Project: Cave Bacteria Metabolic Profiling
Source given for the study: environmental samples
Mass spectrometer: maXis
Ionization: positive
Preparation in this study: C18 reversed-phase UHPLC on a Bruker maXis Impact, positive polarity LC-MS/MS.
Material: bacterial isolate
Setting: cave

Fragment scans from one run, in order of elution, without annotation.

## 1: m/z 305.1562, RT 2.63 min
305.157 100
213.171 14
291.899 12
214.900 12
175.042 11
107.053 11
297.224 11
174.960 11
277.846 11
203.113 11
157.995 10
107.094 10
121.014 10
93.065 10
188.941 10
199.862 10
249.918 10
266.002 10
123.104 10
125.093 10
194.996 10
195.961 9

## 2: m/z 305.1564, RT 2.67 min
305.157 100
87.044 14
140.027 11
130.089 11
116.974 11
190.876 11
161.136 10
238.881 10
129.070 10
172.104 10
285.161 10
274.895 9
160.977 9
194.085 9
121.014 9
177.033 9
196.937 9
289.142 9
186.026 9
195.005 9
207.029 8
211.042 8

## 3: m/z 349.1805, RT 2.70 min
349.182 100
245.074 10
127.008 10
270.333 10
295.920 9
223.844 9
303.165 9
263.933 9
324.184 9
172.098 8
144.081 8
242.898 8
332.957 8
87.041 7
220.847 7
152.065 7
158.082 7
243.064 7
263.142 7
139.111 7
186.094 7
222.119 7

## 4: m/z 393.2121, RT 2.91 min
149.023 100
393.208 74
327.157 48
311.165 46
329.172 32
318.992 23
178.998 22
150.025 21
202.015 20
97.972 17
276.998 14
255.982 14
217.076 13
346.968 13
257.010 13
164.025 13
268.995 13
305.135 13
347.187 13
166.977 13
212.048 13
227.037 13

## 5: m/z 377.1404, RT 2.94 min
377.141 100
319.135 70
87.045 25
261.132 20
314.168 15
231.077 12
149.040 11
115.959 11
116.966 11
328.990 11
312.048 11
227.097 11
336.937 10
197.027 10
305.221 10
359.174 10
229.081 9
243.086 9
256.023 9
153.042 9
330.936 9
335.246 9

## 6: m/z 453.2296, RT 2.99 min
435.219 100
453.228 98
436.224 19
172.097 14
409.173 10
331.213 10
277.091 9
233.068 9
359.240 9
254.099 8
117.961 8
409.254 7
224.046 7
318.007 7
451.212 7
213.010 6
161.046 6
222.021 6
390.234 6
97.970 6
231.053 6
371.380 6

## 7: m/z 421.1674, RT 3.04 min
421.166 100
363.158 69
364.165 23
357.205 13
313.202 12
331.218 12
202.105 10
355.194 9
305.156 8
337.176 8
339.201 8
335.180 7
100.075 7
375.220 6
363.232 6
186.984 6
406.993 6
87.043 6
317.026 6
261.137 6
179.054 6
321.122 5

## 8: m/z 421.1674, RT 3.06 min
421.167 100
363.162 93
364.167 18
305.160 9
375.220 9
295.195 7
87.041 7
313.204 7
355.195 6
203.107 6
202.108 6
331.212 6
357.200 6
149.025 5
353.177 5
375.156 5
143.092 5
172.096 5
314.208 4
132.032 4
198.883 4
326.895 4

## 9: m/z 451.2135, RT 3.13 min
451.213 100
393.210 29
341.237 4
394.215 3
395.212 3
350.189 2
359.243 2
288.790 2
349.188 2
272.990 2
248.926 2
305.916 2
225.118 2
305.030 2
403.771 2
304.937 2
206.138 2
407.181 2
101.058 2
331.135 2
331.020 2
160.008 2

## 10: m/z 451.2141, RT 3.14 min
451.213 100
393.208 32
394.208 8
359.254 6
395.217 6
285.808 4
341.231 3
340.834 3
160.992 3
378.737 3
195.033 3
95.051 3
323.231 3
393.292 3
184.975 3
95.084 2
130.084 2
196.917 2
348.803 2
275.113 2
360.237 2
202.011 2

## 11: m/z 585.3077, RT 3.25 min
585.308 100
567.298 28
541.249 14
558.016 13
568.299 8
475.992 6
517.218 5
569.296 4
559.008 4
408.892 4
204.126 4
386.896 3
566.468 3
212.821 3
427.008 3
525.295 3
147.038 3
513.192 3
307.748 3
417.153 3
434.665 3
554.084 3

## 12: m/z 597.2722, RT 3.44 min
597.270 100
539.267 18
540.265 7
214.061 3
145.011 3
112.136 3
323.118 3
417.470 3
481.257 3
347.016 3
186.115 3
521.746 3
140.070 3
355.829 3
453.205 3
504.412 3
345.145 3
377.187 3
371.024 3
482.970 3
125.097 3
239.877 3

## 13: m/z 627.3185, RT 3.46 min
627.317 100
624.034 23
569.312 12
625.036 6
560.021 5
542.002 4
333.948 3
479.004 2
478.004 2
319.015 2
130.082 2
287.949 2
439.186 2
133.087 2
132.986 2
341.841 2
546.739 2
159.076 2
201.129 2
242.031 2
170.976 2
381.220 2

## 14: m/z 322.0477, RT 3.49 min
308.031 100
278.021 90
290.022 81
260.011 71
322.047 48
245.996 34
215.033 21
230.000 20
227.984 20
248.012 18
309.035 9
153.981 8
215.985 7
186.007 7
216.018 7
230.982 7
261.004 6
201.018 6
279.023 4
291.025 4
152.996 4
167.014 4

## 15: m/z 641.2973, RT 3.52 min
641.297 100
602.018 41
583.299 22
603.021 15
179.001 8
584.294 8
107.966 7
377.229 7
233.978 7
320.013 7
390.800 7
481.077 7
175.118 7
254.109 7
332.399 7
473.832 7
470.407 7
314.201 7
552.723 7
519.987 6
288.989 6
499.167 6

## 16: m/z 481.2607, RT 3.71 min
481.260 100
172.093 20
260.072 13
131.002 12
429.014 12
244.045 12
371.127 11
130.087 10
312.105 10
390.859 10
352.216 10
379.104 10
204.089 10
212.091 10
314.878 9
82.953 9
317.186 9
179.006 9
292.956 9
303.193 9
369.945 9
61.990 9

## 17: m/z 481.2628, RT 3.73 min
481.259 100
323.229 12
310.821 9
172.093 8
332.994 8
371.139 8
280.094 7
291.937 7
317.044 7
396.222 7
425.100 7
331.961 7
479.325 7
217.080 7
240.133 7
220.989 7
263.078 7
367.083 7
395.095 6
404.159 6
148.110 6
255.057 6

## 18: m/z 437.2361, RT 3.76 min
437.234 100
295.189 27
357.206 19
154.981 17
140.984 16
263.120 16
150.079 15
309.938 15
327.046 15
385.810 15
175.024 14
313.198 14
341.132 14
144.103 14
249.108 14
271.056 14
159.987 13
364.972 13
162.038 13
280.936 13
284.777 13
307.884 13

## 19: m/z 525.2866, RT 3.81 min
525.286 100
245.065 10
485.293 9
410.445 9
184.068 9
320.857 8
345.947 8
214.976 8
130.084 8
294.056 7
435.937 7
505.131 7
283.086 7
172.097 7
222.979 7
310.677 7
313.159 7
325.129 7
403.025 7
192.069 7
296.098 7
386.888 6

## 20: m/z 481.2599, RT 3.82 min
481.260 100
331.221 18
303.127 17
354.057 15
183.034 13
301.141 13
375.898 12
252.075 12
345.684 12
159.006 12
178.998 12
445.083 12
477.990 12
175.998 12
218.905 12
155.003 12
297.924 12
172.094 11
175.956 11
281.916 11
197.076 10
160.990 10

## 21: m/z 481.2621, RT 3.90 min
481.262 100
205.035 10
172.211 10
331.211 10
479.233 10
226.950 9
354.956 9
168.054 9
230.891 9
269.011 9
305.680 9
328.878 9
338.998 9
400.937 9
227.148 9
149.062 8
186.114 8
286.121 8
133.023 8
228.051 8
172.096 8
180.064 8

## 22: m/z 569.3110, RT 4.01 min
569.313 100
330.152 15
191.095 14
157.062 13
395.474 13
296.190 12
318.993 12
421.190 12
366.961 12
507.836 12
253.969 11
428.763 11
493.472 11
87.043 11
187.006 11
238.890 11
327.388 11
334.864 11
400.085 11
474.204 11
186.121 11
319.185 11

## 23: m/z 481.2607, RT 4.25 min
481.262 100
172.094 13
343.894 10
212.093 8
430.877 8
196.945 8
299.195 8
268.868 8
403.080 8
202.052 7
295.191 7
393.224 7
413.414 7
158.983 7
233.076 7
274.938 7
291.098 7
396.847 7
415.134 7
114.050 7
229.072 7
248.923 7

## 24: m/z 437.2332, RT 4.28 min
437.238 100
313.201 24
254.102 17
137.977 15
290.028 14
172.104 13
349.386 13
318.887 13
210.096 12
347.183 12
249.111 11
354.222 11
369.112 11
182.062 11
201.067 11
411.836 10
224.931 10
283.980 10
331.210 10
229.994 10
211.062 10
216.950 10

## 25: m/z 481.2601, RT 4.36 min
481.260 100
261.102 11
243.043 11
314.215 10
297.283 10
103.052 9
168.983 9
423.719 8
163.039 8
173.015 8
407.743 8
179.006 8
375.964 7
276.010 7
186.919 7
471.235 7
155.003 7
356.861 7
392.188 7
349.234 7
274.200 7
407.498 6

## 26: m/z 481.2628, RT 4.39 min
481.261 100
264.980 14
219.137 13
360.871 13
443.169 12
217.050 12
289.206 11
384.940 11
198.883 11
279.987 11
213.042 10
396.202 10
240.093 10
165.066 10
245.143 10
365.451 10
125.104 9
228.096 9
260.130 9
285.026 9
205.867 9
286.208 9

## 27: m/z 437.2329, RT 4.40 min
437.233 100
331.218 20
220.933 14
129.028 13
216.985 11
280.953 11
130.085 11
349.048 11
265.975 10
264.114 10
317.377 10
177.934 10
286.158 10
315.030 10
302.930 10
159.119 9
169.933 9
264.822 9
211.079 9
300.879 9
286.975 9
345.223 9

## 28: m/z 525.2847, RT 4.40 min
525.285 100
103.056 15
101.057 15
226.840 15
341.128 13
313.025 12
148.985 12
157.049 12
169.027 12
171.002 12
389.861 12
458.928 12
295.210 12
396.974 12
465.487 12
211.068 12
142.051 12
326.920 12
392.074 12
477.986 12
213.109 11
329.968 11

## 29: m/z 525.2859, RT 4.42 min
525.289 100
332.000 12
462.178 12
101.060 12
352.082 12
222.988 11
199.034 11
224.942 11
414.919 11
206.924 10
395.048 10
222.849 9
311.901 9
326.248 9
287.997 9
361.842 9
502.218 9
217.923 9
234.121 9
276.893 9
368.139 9
417.064 9

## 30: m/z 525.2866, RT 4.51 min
525.287 100
339.127 12
304.874 10
443.177 7
419.198 7
512.277 7
172.095 7
110.071 7
331.226 7
190.930 6
255.079 6
305.173 6
311.252 6
170.026 6
189.116 6
297.787 6
309.169 6
311.073 6
303.186 6
362.141 6
508.250 6
107.964 6

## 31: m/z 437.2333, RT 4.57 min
437.234 100
87.047 14
183.082 10
295.195 8
226.956 8
97.970 8
170.011 8
211.097 7
372.822 7
225.005 7
189.028 7
223.021 7
227.031 7
323.230 7
232.958 7
329.033 7
345.001 7
202.966 7
221.965 7
273.098 6
100.968 6
159.089 6

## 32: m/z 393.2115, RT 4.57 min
393.207 100
149.023 66
165.038 35
327.160 21
270.979 20
347.184 19
219.049 16
313.210 16
302.069 15
307.145 15
225.056 15
186.094 14
329.171 14
105.071 14
148.900 14
229.076 14
312.189 14
327.999 14
331.950 14
150.026 13
202.137 13
306.995 13

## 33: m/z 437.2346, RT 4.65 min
437.232 100
209.980 11
87.045 10
347.001 10
209.094 10
292.072 10
296.824 9
143.001 9
328.273 9
166.946 9
130.084 9
396.020 9
253.026 8
331.063 8
331.265 8
333.912 8
118.969 8
227.082 8
324.808 8
378.129 8
255.991 8
289.939 8

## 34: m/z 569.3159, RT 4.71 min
569.311 100
267.179 15
131.059 14
247.930 12
328.104 12
493.366 12
174.102 11
394.937 11
141.074 11
115.094 11
172.095 11
558.026 11
144.026 10
475.191 10
254.096 10
481.146 10
526.014 10
532.044 10
427.217 10
507.766 9
325.068 9
457.868 9

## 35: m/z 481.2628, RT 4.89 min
481.262 100
295.193 10
310.351 9
182.988 9
400.057 9
250.934 8
332.798 8
151.005 8
219.208 8
331.217 8
349.223 8
413.115 8
439.087 8
224.937 7
282.180 7
227.100 7
371.196 7
220.883 7
231.232 7
264.136 7
275.119 7
372.215 7

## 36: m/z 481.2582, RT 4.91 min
481.262 100
186.114 15
331.214 12
91.055 11
366.656 10
121.097 10
219.770 10
226.011 10
130.093 10
184.984 9
277.091 9
331.048 9
266.971 9
379.201 9
394.854 9
172.100 9
269.096 9
287.103 9
140.986 8
272.898 8
275.911 8
389.438 8

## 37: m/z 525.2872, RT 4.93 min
525.285 100
158.080 11
313.205 10
87.043 9
162.008 9
256.902 9
315.750 9
295.186 7
325.205 7
308.956 7
359.247 7
173.020 7
251.013 7
349.060 7
391.657 7
325.011 6
409.861 6
327.147 6
409.294 6
162.915 6
224.934 6
428.360 6

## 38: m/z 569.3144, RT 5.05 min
569.315 100
173.012 18
484.908 12
264.971 12
366.912 12
491.787 12
201.005 11
199.149 11
236.005 11
179.070 11
399.211 10
304.888 10
451.464 10
472.176 10
172.095 10
307.110 10
408.016 10
485.170 10
235.074 10
469.045 9
230.078 9
408.221 9

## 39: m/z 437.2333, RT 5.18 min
437.235 100
243.025 10
158.978 9
297.149 9
313.209 9
81.000 9
142.098 8
163.024 8
210.967 8
230.857 8
243.971 8
177.060 8
172.097 7
246.954 7
332.008 7
179.906 7
151.035 7
270.932 7
287.103 7
329.190 7
373.886 7
174.010 7

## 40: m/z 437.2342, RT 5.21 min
437.236 100
289.997 11
269.066 11
306.992 11
113.975 11
254.023 10
87.041 10
119.047 10
251.003 10
251.114 10
420.216 10
138.056 10
181.001 10
260.941 10
342.098 10
413.083 9
240.080 9
250.953 9
292.905 9
310.152 9
140.030 9
199.096 9

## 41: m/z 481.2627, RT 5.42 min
481.259 100
172.097 16
293.144 15
187.989 10
349.963 9
165.056 9
165.010 8
381.896 8
372.373 8
267.062 8
372.845 8
407.430 8
254.099 7
479.251 7
199.001 7
101.058 7
305.065 7
384.830 7
271.154 7
435.179 7
181.020 7
196.872 7

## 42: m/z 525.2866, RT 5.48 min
525.287 100
291.122 10
481.124 10
305.166 9
312.962 9
443.060 8
281.109 8
383.187 8
441.192 8
364.373 8
222.119 8
295.116 8
408.687 8
417.401 8
523.338 8
313.092 7
300.975 7
359.204 7
411.195 7
167.941 7
287.145 7
472.500 7

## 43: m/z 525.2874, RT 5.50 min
525.288 100
87.042 16
101.060 9
415.166 9
364.039 9
467.110 8
140.998 8
343.228 8
84.958 8
284.902 8
421.493 8
460.816 8
467.183 8
193.081 7
483.090 7
121.099 7
208.965 7
122.059 7
227.069 7
375.082 7
417.178 7
295.191 7

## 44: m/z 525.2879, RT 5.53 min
525.288 100
331.209 10
213.097 8
365.086 8
297.139 8
408.346 8
112.075 8
389.014 8
239.888 7
163.014 7
222.089 7
241.070 7
202.895 7
313.997 7
262.924 7
319.185 7
257.925 7
415.154 7
418.185 7
523.260 7
204.023 7
263.078 7

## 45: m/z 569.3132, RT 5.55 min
569.311 100
567.296 21
254.095 17
396.353 13
178.972 13
481.347 13
305.190 13
279.067 12
231.123 12
307.093 12
309.854 12
293.147 11
480.954 11
274.065 11
346.946 11
508.022 11
161.010 11
409.057 11
173.992 11
334.906 11
337.207 11
348.354 11

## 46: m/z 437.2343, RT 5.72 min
437.235 100
331.215 13
113.958 13
158.971 12
221.004 12
321.174 12
364.054 11
116.003 11
219.049 11
227.055 11
345.131 11
163.082 11
285.936 11
386.045 11
214.932 10
268.112 10
271.102 10
339.332 10
154.939 10
345.914 10
417.056 10
125.995 10

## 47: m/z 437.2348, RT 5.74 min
437.234 100
303.145 11
118.948 10
313.170 10
233.930 10
373.352 9
319.900 9
312.850 8
210.874 8
210.999 8
184.020 8
339.221 8
119.047 8
147.960 8
102.971 8
206.898 8
149.094 8
249.002 8
252.054 7
170.058 7
237.877 7
370.213 7

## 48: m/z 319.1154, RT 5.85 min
278.022 100
308.032 86
290.022 79
260.011 60
245.995 31
227.985 25
215.034 24
230.001 13
248.012 13
233.042 9
215.984 9
186.007 9
230.981 8
197.975 7
183.007 6
260.994 6
216.019 6
105.037 5
185.022 5
278.072 5
201.019 5
186.995 4

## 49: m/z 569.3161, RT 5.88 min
569.315 100
250.937 22
329.085 19
283.095 17
311.079 17
249.110 16
172.093 14
440.478 13
301.096 13
341.165 13
344.990 13
346.073 13
362.141 13
380.879 13
406.000 13
165.091 12
559.163 12
188.914 12
359.231 12
179.076 12
158.968 12
501.052 12

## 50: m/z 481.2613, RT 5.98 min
481.261 100
254.101 16
172.098 16
105.037 11
87.043 9
323.672 9
86.057 8
126.862 8
195.050 8
329.088 8
198.959 8
303.104 7
372.013 7
273.103 7
164.920 7
154.942 7
306.891 7
342.102 7
379.162 7
400.885 7
434.806 7
345.227 7

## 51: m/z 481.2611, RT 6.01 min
481.259 100
172.097 16
254.104 10
180.961 8
278.005 8
251.079 8
86.059 7
247.092 7
283.093 7
140.916 7
170.922 7
241.960 7
272.003 7
216.948 7
252.925 7
329.200 7
259.976 7
245.015 6
389.148 6
323.229 6
379.186 6
437.143 6

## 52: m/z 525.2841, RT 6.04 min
525.289 100
247.079 12
523.276 9
151.079 9
190.005 9
318.281 8
306.090 8
194.953 8
385.014 8
109.074 7
369.062 7
487.064 7
331.215 7
463.111 7
235.166 7
514.282 7
154.134 7
240.302 7
307.187 7
318.926 7
405.207 7
230.048 6

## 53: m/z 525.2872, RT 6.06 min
525.289 100
214.912 14
287.164 9
319.059 9
477.200 9
319.015 8
299.106 8
128.987 8
130.087 8
364.980 8
377.064 8
213.074 8
347.031 8
222.941 8
249.184 8
305.218 8
397.081 8
303.225 7
308.865 7
129.100 7
144.060 7
173.080 7

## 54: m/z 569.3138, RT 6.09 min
569.315 100
338.109 15
250.123 13
354.290 12
165.007 12
226.026 12
350.979 12
216.088 12
522.742 12
115.962 11
409.133 11
265.045 11
172.981 11
313.216 11
384.897 11
269.161 11
418.116 11
137.061 11
439.974 11
341.124 10
244.847 10
105.077 10

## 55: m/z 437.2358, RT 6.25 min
437.235 100
353.198 13
299.154 12
213.077 12
87.047 10
84.960 10
115.975 9
118.125 9
295.241 9
303.186 9
295.189 9
210.130 8
167.084 8
264.121 8
372.225 8
301.207 8
310.131 8
164.915 7
152.006 7
224.124 7
309.078 7
360.124 7

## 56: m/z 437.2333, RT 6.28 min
437.236 100
371.207 13
419.113 10
317.175 9
385.439 8
183.015 7
195.114 7
297.143 7
295.128 7
203.062 7
237.973 7
287.080 7
93.071 6
224.955 6
244.981 6
247.111 6
354.237 6
119.006 6
182.035 6
198.096 6
427.982 6
213.025 6

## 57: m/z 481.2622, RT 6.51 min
481.260 100
172.099 22
188.040 13
137.093 12
230.057 11
423.249 11
435.163 10
158.082 10
417.966 10
259.108 10
173.097 10
266.198 10
425.264 10
167.138 9
279.140 9
303.079 9
160.000 9
160.068 9
345.167 9
349.212 9
245.071 9
331.943 9

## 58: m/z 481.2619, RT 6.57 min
481.262 100
291.188 14
158.080 12
122.110 9
144.021 8
241.129 8
195.031 8
324.055 8
326.974 8
323.347 7
87.043 7
299.061 7
331.212 7
323.228 7
329.102 7
355.110 7
294.896 7
395.141 6
479.243 6
374.001 6
396.701 6
261.890 6

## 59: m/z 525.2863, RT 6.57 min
525.289 100
172.093 12
254.099 12
424.092 12
250.094 10
307.034 10
261.138 9
309.149 9
254.927 9
283.943 9
380.247 9
245.289 9
327.169 9
353.135 9
161.058 8
86.057 8
210.136 8
247.086 8
323.168 8
158.080 8
258.092 8
150.098 8

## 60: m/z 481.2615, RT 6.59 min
481.260 100
172.094 11
87.043 10
443.780 10
254.103 9
179.060 7
214.880 7
182.975 7
212.083 7
307.180 7
389.744 7
158.076 6
351.158 6
353.105 6
101.056 6
276.301 6
244.092 6
233.076 6
256.985 6
296.193 6
447.292 6
426.404 6

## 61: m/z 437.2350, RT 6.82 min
437.235 100
181.047 14
84.960 10
206.910 9
281.076 9
331.208 9
155.031 9
157.037 8
138.014 8
184.025 8
273.181 8
317.218 8
311.087 8
335.986 8
375.229 8
165.002 8
328.072 8
148.893 8
188.944 8
151.040 7
106.066 7
202.089 7

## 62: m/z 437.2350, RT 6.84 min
437.231 100
435.374 16
313.202 11
252.085 11
435.175 11
87.039 10
421.367 10
349.194 10
395.238 10
285.970 9
109.109 9
114.969 9
377.168 9
156.990 9
170.045 9
246.009 9
325.187 9
172.096 9
181.033 9
347.179 9
389.124 9
229.916 8

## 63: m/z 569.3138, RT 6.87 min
569.314 100
172.096 24
186.116 19
341.213 17
397.188 16
443.990 14
332.218 13
355.990 13
357.143 13
358.105 13
503.971 13
267.878 13
329.084 13
385.139 13
62.925 12
171.117 12
150.935 12
231.096 12
349.153 12
379.070 12
274.928 12
281.220 11
